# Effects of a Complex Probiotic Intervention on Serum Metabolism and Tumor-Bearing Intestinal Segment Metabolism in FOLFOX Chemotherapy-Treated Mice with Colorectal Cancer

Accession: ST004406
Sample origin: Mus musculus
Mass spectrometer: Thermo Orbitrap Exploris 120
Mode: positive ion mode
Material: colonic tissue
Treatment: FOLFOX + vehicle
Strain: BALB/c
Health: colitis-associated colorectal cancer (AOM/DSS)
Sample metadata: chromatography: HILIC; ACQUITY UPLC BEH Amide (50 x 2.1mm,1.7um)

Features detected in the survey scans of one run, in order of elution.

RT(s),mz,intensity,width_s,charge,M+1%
107,366.263,3.6e5,7,-,-
107,418.316,2.9e5,9,-,-
107,72.081,2.7e5,11,-,-
107,661.528,2.6e5,3,-,-
108,488.312,2.6e6,5,1,26
108,490.329,2.3e6,5,1,27
108,530.324,1.9e6,5,1,35
108,328.248,1.8e6,8,-,-
108,504.344,1.6e6,5,-,-
108,309.090,1.3e6,6,1,18
108,124.024,8.1e5,24,-,-
108,528.307,7.1e5,5,1,26
108,594.449,7.0e5,4,1,38
108,928.587,6.5e5,5,1,34
108,502.326,5.5e5,5,-,-
108,376.223,5.0e5,6,-,-
108,926.571,4.5e5,3,-,-
108,548.276,4.1e5,3,-,-
108,139.988,2.7e5,21,-,-
108,564.248,2.6e5,4,-,-
108,502.269,2.5e6,5,1,34
108,339.141,1.2e6,5,-,-
108,929.639,7.5e5,3,-,-
108,831.692,7.4e5,6,1,65
108,163.050,7.0e5,30,-,-
108,266.053,6.6e5,5,-,-
108,985.660,4.7e5,6,-,-
108,907.530,4.7e5,5,1,59
108,691.404,4.4e5,3,-,-
108,749.444,3.8e5,7,-,-
108,132.077,2.8e5,4,-,-
108,113.047,2.8e5,3,-,-
109,627.534,2.3e6,5,1,49
109,909.545,1.5e6,5,1,63
109,927.620,1.4e6,3,-,-
109,887.563,1.4e6,5,1,62
109,925.517,1.3e6,5,1,56
109,604.433,1.2e6,5,1,48
109,199.001,1.1e6,27,-,-
109,542.322,1.0e6,5,1,30
109,70.029,9.3e5,9,-,-
109,632.401,7.3e5,3,-,-
109,932.620,7.1e5,5,1,67
109,592.433,7.1e5,4,-,-
109,558.295,6.8e5,5,-,-
109,625.519,6.7e5,5,-,-
109,677.459,5.7e5,3,-,-
109,250.079,5.5e5,5,-,-
109,602.417,5.0e5,4,-,-
109,100.511,4.6e5,5,-,-
109,747.429,4.2e5,3,-,-
109,923.503,4.0e5,4,-,-
109,930.604,3.6e5,4,-,-
109,647.512,3.5e5,4,-,-
109,100.039,3.1e5,8,-,-
109,199.107,3.0e5,11,-,-
109,148.039,2.4e5,29,-,-
110,600.402,2.5e6,4,1,37
110,901.607,1.5e6,4,-,-
110,478.329,1.2e6,5,-,-
110,900.555,1.2e6,4,1,48
110,566.418,6.7e5,3,-,-
110,829.678,6.0e5,7,-,-
110,516.300,5.2e5,4,-,-
110,885.546,4.2e5,6,-,-
110,598.386,3.8e5,5,-,-
110,288.155,3.6e5,9,-,-
110,749.616,3.3e5,4,-,-
110,89.115,3.2e5,9,-,-
110,538.280,3.1e5,3,-,-
110,340.248,2.7e5,4,-,-
110,81.045,2.7e5,29,-,-
110,794.605,2.6e5,6,-,-
110,665.388,2.4e5,3,-,-
110,576.402,2.6e6,5,1,38
110,574.386,2.5e6,5,1,36
110,362.113,2.1e6,4,1,15
110,594.485,1.3e6,3,1,32
110,450.298,9.1e5,5,-,-
110,747.603,9.0e5,7,-,-
110,484.280,8.9e5,4,-,-
110,745.586,8.7e5,5,-,-
110,401.275,7.0e5,4,-,-
110,500.253,5.7e5,4,-,-
110,113.071,5.4e5,10,-,-
110,285.098,3.7e5,12,-,-
110,129.066,3.6e5,31,-,-
110,890.572,3.4e5,4,-,-
110,724.527,3.2e5,5,-,-
111,476.254,3.0e6,4,1,20
111,592.469,2.8e6,5,1,36
111,834.526,1.8e6,4,1,49
111,875.588,1.5e6,3,-,-
111,751.462,1.1e6,4,-,-
111,498.414,9.9e5,5,1,36
111,276.199,9.2e5,3,-,-
111,850.498,8.2e5,3,1,50
111,274.183,8.1e5,4,-,-
111,859.530,7.9e5,4,1,67
111,590.456,7.4e5,4,1,49
111,874.496,7.0e5,5,1,49
111,858.525,6.8e5,5,-,-
111,987.675,6.5e5,4,-,-
111,564.401,6.3e5,4,-,-
111,316.248,6.1e5,4,-,-
111,599.503,5.9e5,3,-,-
111,897.487,4.7e5,3,-,-
111,92.950,4.3e5,3,-,-
111,899.587,4.2e5,3,-,-
111,254.117,3.3e5,5,-,-
111,986.664,2.8e5,6,-,-
111,316.042,2.5e5,3,-,-
112,840.574,2.3e6,4,1,52
112,808.512,1.8e6,3,1,47
112,382.259,8.6e5,4,-,-
112,315.108,5.7e5,5,-,-
112,861.547,5.5e5,3,1,64
112,175.022,5.3e5,3,-,-
112,90.283,4.6e5,3,-,-
112,883.528,4.4e5,3,-,-
112,329.251,4.3e5,8,-,-
112,190.996,3.9e5,3,-,-
112,251.102,3.8e5,3,-,-
112,566.453,3.0e6,4,1,32
112,961.661,2.3e6,3,1,55
112,492.367,2.2e6,5,1,40
112,717.554,2.0e6,3,1,38
112,478.293,2.0e6,3,1,33
112,570.354,1.9e6,5,1,39
112,436.282,1.8e6,3,-,-
112,810.528,1.2e6,4,1,45
112,424.282,1.1e6,3,-,-
112,786.528,9.7e5,3,-,-
112,479.089,9.7e5,3,-,-
112,959.645,9.1e5,5,1,44
112,785.513,6.8e5,3,-,-
112,494.383,5.2e5,4,-,-
112,578.452,4.7e5,3,-,-
112,79.953,3.4e5,3,-,-
113,852.558,2.5e6,3,-,-
113,472.400,2.1e6,5,1,35
113,564.439,2.1e6,4,1,41
113,582.425,2.1e6,3,-,-
113,706.378,1.9e6,3,1,57
113,490.351,1.5e6,4,1,37
113,854.572,1.1e6,3,-,-
113,534.354,8.8e5,3,-,-
113,131.094,7.3e5,5,-,-
113,602.349,7.1e5,4,-,-
113,535.353,5.7e5,3,-,-
113,409.198,4.9e5,4,-,-
113,80.177,3.0e5,3,-,-
113,175.119,2.6e5,9,-,-
114,353.232,3.2e6,6,1,22
114,386.289,1.9e6,5,1,28
114,496.179,1.8e6,5,-,-
114,1043.700,1.6e6,3,1,53
114,580.409,1.0e6,3,-,-
114,547.159,8.6e5,4,-,-
114,410.265,8.4e5,3,-,-
114,532.338,6.5e5,3,-,-
114,335.221,4.8e5,6,-,-
114,317.211,4.0e5,4,-,-
114,637.431,3.7e5,3,-,-
114,130.590,3.3e5,3,-,-
114,131.091,3.2e5,3,-,-
114,466.352,2.9e6,5,1,36
114,1017.686,2.3e6,3,1,69
114,342.177,1.2e6,4,-,-
114,776.418,5.7e5,3,-,-
114,480.379,3.3e5,4,-,-
115,138.043,2.4e6,7,-,-
115,314.146,1.8e6,10,-,-
115,505.203,1.7e6,4,-,-
115,536.408,1.5e6,4,-,-
115,327.141,1.3e6,8,-,-
115,1005.686,1.1e6,3,-,-
115,774.403,5.5e5,3,-,-
115,462.319,4.7e5,5,-,-
115,119.035,3.9e5,6,-,-
116,764.421,1.5e6,3,-,-
116,302.207,1.5e6,3,-,-
116,438.321,1.4e6,3,1,21
116,314.232,1.3e6,5,-,-
116,542.320,1.3e6,5,-,-
116,558.296,9.3e5,5,-,-
116,332.096,8.6e5,9,-,-
116,1073.330,7.7e5,3,-,-
116,1001.652,5.9e5,3,-,-
116,1032.499,5.6e5,2,-,-
116,302.232,5.4e5,4,-,-
116,401.131,4.0e5,3,-,-
116,650.460,3.8e5,5,-,-
116,554.392,2.8e6,3,1,29
116,506.324,2.1e6,4,1,30
116,478.328,1.3e6,3,-,-
116,384.274,1.2e6,3,-,-
116,295.165,1.2e6,5,-,-
116,124.086,1.2e6,4,-,-
116,786.402,1.1e6,4,-,-
